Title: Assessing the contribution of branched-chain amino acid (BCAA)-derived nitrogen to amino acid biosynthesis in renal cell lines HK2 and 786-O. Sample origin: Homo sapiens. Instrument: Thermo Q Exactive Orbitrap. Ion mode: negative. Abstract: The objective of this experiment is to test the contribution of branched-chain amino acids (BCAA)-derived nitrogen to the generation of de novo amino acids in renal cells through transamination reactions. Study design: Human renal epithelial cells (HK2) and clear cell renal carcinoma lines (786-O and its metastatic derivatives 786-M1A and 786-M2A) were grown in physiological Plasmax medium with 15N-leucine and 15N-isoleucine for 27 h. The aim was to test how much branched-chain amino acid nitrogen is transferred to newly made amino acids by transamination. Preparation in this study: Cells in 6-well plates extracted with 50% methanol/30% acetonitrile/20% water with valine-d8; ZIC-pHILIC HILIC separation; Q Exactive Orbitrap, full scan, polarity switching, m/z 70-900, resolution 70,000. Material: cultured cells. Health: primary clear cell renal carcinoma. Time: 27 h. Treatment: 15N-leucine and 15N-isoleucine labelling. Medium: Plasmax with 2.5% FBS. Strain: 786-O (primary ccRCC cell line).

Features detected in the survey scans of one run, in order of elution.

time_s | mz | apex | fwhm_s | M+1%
1059 | 484.829 | 2.2e5 | 9 | -
1061 | 606.787 | 6.2e5 | 9 | -
1061 | 356.374 | 4.3e5 | 5 | -
1061 | 378.864 | 3.6e5 | 13 | -
1061 | 636.756 | 3.0e5 | 9 | -
1061 | 100.995 | 2.5e5 | 12 | -
1061 | 505.825 | 2.5e5 | 8 | -
1061 | 595.782 | 2.1e5 | 7 | -
1061 | 478.841 | 1.9e5 | 10 | -
1061 | 584.804 | 1.8e5 | 9 | -
1061 | 410.822 | 1.8e5 | 25 | -
1061 | 728.724 | 9.0e4 | 10 | -
1062 | 392.880 | 3.7e5 | 9 | -
1062 | 469.822 | 3.1e5 | 8 | -
1062 | 326.908 | 3.0e5 | 12 | -
1062 | 290.893 | 2.9e5 | 10 | -
1062 | 465.833 | 2.5e5 | 10 | -
1062 | 417.342 | 2.4e5 | 8 | -
1062 | 502.822 | 2.1e5 | 8 | -
1062 | 450.816 | 2.0e5 | 13 | -
1062 | 218.926 | 1.9e5 | 12 | -
1062 | 342.882 | 1.5e5 | 8 | -
1062 | 700.708 | 1.5e5 | 6 | -
1062 | 583.774 | 1.4e5 | 6 | -
1062 | 299.881 | 1.4e5 | 12 | -
1062 | 122.963 | 1.4e5 | 12 | -
1062 | 372.859 | 1.4e5 | 12 | -
1062 | 156.954 | 6.5e4 | 9 | -
1063 | 272.900 | 5.9e5 | 16 | -
1063 | 371.846 | 4.9e5 | 9 | -
1063 | 684.735 | 4.0e5 | 9 | -
1063 | 82.974 | 3.0e5 | 9 | -
1063 | 622.760 | 2.8e5 | 12 | -
1063 | 477.809 | 2.5e5 | 8 | -
1063 | 391.842 | 2.5e5 | 12 | -
1063 | 375.843 | 2.3e5 | 10 | -
1063 | 580.769 | 2.1e5 | 12 | -
1063 | 384.855 | 2.0e5 | 7 | -
1063 | 200.956 | 1.9e5 | 28 | -
1063 | 494.814 | 1.4e5 | 10 | -
1063 | 611.756 | 1.4e5 | 10 | -
1063 | 232.924 | 1.4e5 | 18 | -
1063 | 452.817 | 1.3e5 | 6 | -
1063 | 399.862 | 1.3e5 | 8 | -
1063 | 386.846 | 1.2e5 | 5 | -
1063 | 425.329 | 6.1e4 | 8 | -
1064 | 266.913 | 7.6e5 | 16 | -
1064 | 293.898 | 7.2e5 | 13 | -
1064 | 554.752 | 6.6e5 | 10 | -
1064 | 162.947 | 3.9e5 | 18 | -
1064 | 286.915 | 3.4e5 | 14 | -
1064 | 278.880 | 3.3e5 | 19 | -
1064 | 344.861 | 3.0e5 | 12 | -
1064 | 161.957 | 2.8e5 | 18 | -
1064 | 253.905 | 2.7e5 | 12 | -
1064 | 220.944 | 2.5e5 | 16 | -
1064 | 638.734 | 2.1e5 | 9 | -
1064 | 360.850 | 2.0e5 | 9 | -
1064 | 646.741 | 1.9e5 | 10 | -
1064 | 556.751 | 1.9e5 | 9 | -
1064 | 490.779 | 1.5e5 | 10 | -
1064 | 481.807 | 1.4e5 | 9 | -
1064 | 346.852 | 1.3e5 | 9 | -
1064 | 662.714 | 1.1e5 | 4 | -
1064 | 82.972 | 8.3e4 | 7 | -
1066 | 410.834 | 5.6e5 | 13 | -
1066 | 488.781 | 5.5e5 | 12 | -
1066 | 140.939 | 4.7e5 | 16 | -
1066 | 187.934 | 4.4e5 | 12 | -
1066 | 660.717 | 4.3e5 | 10 | -
1066 | 206.928 | 3.7e5 | 18 | -
1066 | 594.745 | 3.5e5 | 10 | -
1066 | 344.852 | 3.4e5 | 18 | -
1066 | 244.892 | 1.9e5 | 14 | -
1066 | 309.872 | 1.8e5 | 12 | -
1066 | 194.868 | 1.7e5 | 58 | -
1066 | 676.690 | 1.5e5 | 9 | -
1066 | 198.962 | 1.4e5 | 17 | -
1066 | 534.768 | 1.3e5 | 5 | -
1066 | 485.796 | 1.1e5 | 5 | -
1066 | 415.836 | 1.1e5 | 9 | -
1066 | 591.761 | 1.1e5 | 5 | -
1066 | 224.921 | 1.1e5 | 9 | -
1066 | 744.697 | 1.0e5 | 9 | -
1067 | 388.851 | 5.7e5 | 14 | -
1067 | 238.888 | 5.2e5 | 21 | -
1067 | 282.887 | 5.0e5 | 16 | -
1067 | 532.771 | 5.0e5 | 10 | -
1067 | 141.973 | 3.3e5 | 18 | -
1067 | 472.832 | 2.9e5 | 13 | -
1067 | 426.808 | 2.5e5 | 9 | -
1067 | 450.787 | 2.4e5 | 10 | -
1067 | 570.726 | 2.0e5 | 8 | -
1067 | 306.866 | 1.9e5 | 9 | -
1067 | 180.951 | 1.9e5 | 26 | -
1067 | 360.826 | 1.6e5 | 9 | -
1067 | 269.879 | 1.5e5 | 8 | -
1067 | 440.801 | 1.4e5 | 6 | -
1067 | 262.915 | 1.3e5 | 9 | -
1067 | 289.898 | 1.2e5 | 14 | -
1067 | 600.778 | 1.1e5 | 10 | -
1067 | 204.882 | 1.1e5 | 6 | -
1067 | 282.902 | 1.1e5 | 18 | -
1067 | 504.754 | 1.0e5 | 13 | -
1067 | 306.921 | 9.7e4 | 5 | -
1067 | 610.718 | 9.7e4 | 12 | -
1067 | 244.866 | 9.2e4 | 4 | -
1068 | 276.853 | 7.1e5 | 13 | -
1068 | 194.907 | 7.0e5 | 13 | -
1068 | 107.934 | 4.0e5 | 34 | -
1068 | 244.930 | 3.7e5 | 17 | -
1068 | 464.762 | 2.9e5 | 9 | -
1068 | 97.983 | 2.6e5 | 16 | -
1068 | 404.825 | 2.6e5 | 10 | -
1068 | 166.936 | 2.5e5 | 14 | -
1068 | 344.822 | 2.4e5 | 14 | -
1068 | 384.815 | 2.2e5 | 10 | -
1068 | 238.897 | 2.0e5 | 12 | -
1068 | 184.946 | 1.8e5 | 18 | -
1068 | 280.881 | 1.5e5 | 8 | -
1068 | 100.964 | 1.4e5 | 16 | -
1068 | 398.790 | 1.4e5 | 9 | -
1068 | 548.744 | 1.4e5 | 12 | -
1068 | 488.807 | 1.3e5 | 14 | -
1068 | 300.871 | 1.2e5 | 8 | -
1068 | 304.860 | 1.2e5 | 15 | -
1068 | 288.874 | 1.2e5 | 9 | -
1068 | 379.833 | 1.1e5 | 8 | -
1068 | 360.836 | 1.1e5 | 6 | -
1068 | 196.905 | 1.0e5 | 10 | -
1068 | 144.954 | 7.9e4 | 9 | -
1070 | 236.860 | 5.6e5 | 13 | -
1070 | 320.842 | 3.9e5 | 12 | -
1070 | 154.915 | 3.3e5 | 15 | -
1070 | 216.915 | 2.6e5 | 14 | -
1070 | 260.905 | 1.8e5 | 13 | -
1070 | 125.900 | 1.5e5 | 10 | -
1070 | 196.866 | 1.5e5 | 64 | -
1070 | 240.889 | 1.5e5 | 17 | -
1070 | 238.858 | 1.4e5 | 12 | -
1070 | 183.965 | 1.4e5 | 12 | -
1070 | 204.903 | 1.4e5 | 9 | -
1070 | 358.798 | 1.2e5 | 6 | -
1070 | 390.849 | 8.6e4 | 9 | -
1070 | 654.707 | 7.5e4 | 10 | -
1070 | 123.980 | 6.7e4 | 9 | -
1071 | 152.035 | 2.6e5 | 140 | -
1071 | 278.851 | 1.5e5 | 13 | -
1071 | 119.001 | 1.3e5 | 13 | -
1071 | 200.903 | 1.2e5 | 15 | -
1071 | 158.950 | 1.2e5 | 17 | -
1071 | 322.840 | 7.0e4 | 8 | -
1071 | 93.019 | 5.6e4 | 9 | -
1072 | 134.985 | 1.3e5 | 88 | -
1072 | 117.954 | 1.1e5 | 17 | -
1072 | 174.917 | 1.1e5 | 16 | -
1072 | 426.796 | 1.0e5 | 8 | -
1072 | 118.918 | 9.2e4 | 9 | -
1072 | 322.870 | 7.1e4 | 18 | -
1072 | 200.933 | 6.7e4 | 9 | -
1072 | 261.149 | 5.6e4 | 23 | -
1074 | 125.899 | 2.1e5 | 13 | -
1074 | 254.862 | 9.3e4 | 13 | -
1074 | 156.939 | 8.9e4 | 19 | -
1074 | 216.930 | 8.0e4 | 14 | -
1074 | 320.833 | 6.2e4 | 9 | -
1074 | 112.962 | 5.3e4 | 13 | -
1075 | 134.973 | 7.2e4 | 17 | -
1075 | 689.738 | 6.0e4 | 8 | -
1076 | 94.993 | 7.7e5 | 18 | -
1076 | 134.925 | 5.6e4 | 8 | -
1077 | 172.916 | 4.8e5 | 22 | -
1077 | 219.163 | 8.2e4 | 25 | -
1077 | 114.936 | 7.7e4 | 24 | -
1079 | 100.996 | 8.8e4 | 13 | -
1080 | 200.932 | 1.0e5 | 51 | -
1084 | 100.982 | 9.2e4 | 10 | -
1084 | 178.975 | 5.4e4 | 59 | -
1086 | 123.902 | 6.0e5 | 35 | -
1086 | 125.900 | 2.4e5 | 19 | -
1086 | 136.962 | 9.7e4 | 56 | -
1090 | 78.959 | 1.0e5 | 168 | -
1090 | 100.996 | 8.3e4 | 15 | -
1091 | 138.019 | 5.9e5 | 67 | -
1091 | 670.755 | 5.4e4 | 24 | -
1093 | 372.859 | 5.5e4 | 27 | -
1094 | 105.936 | 6.8e5 | 10 | -
1095 | 101.980 | 2.7e5 | 101 | -
1097 | 100.975 | 7.1e4 | 16 | -
1097 | 219.183 | 6.8e4 | 20 | -
1097 | 142.050 | 6.4e4 | 246 | -
1098 | 84.009 | 5.1e5 | 25 | 6
1098 | 102.056 | 1.9e5 | 94 | -
1098 | 219.184 | 7.7e4 | 111 | -
1099 | 367.881 | 9.5e4 | 35 | -
1100 | 123.902 | 5.7e5 | 12 | -
1100 | 564.791 | 5.4e4 | 37 | -
1100 | 503.822 | 5.3e4 | 24 | -
1100 | 617.773 | 5.3e4 | 12 | -
1102 | 105.936 | 7.6e5 | 27 | -
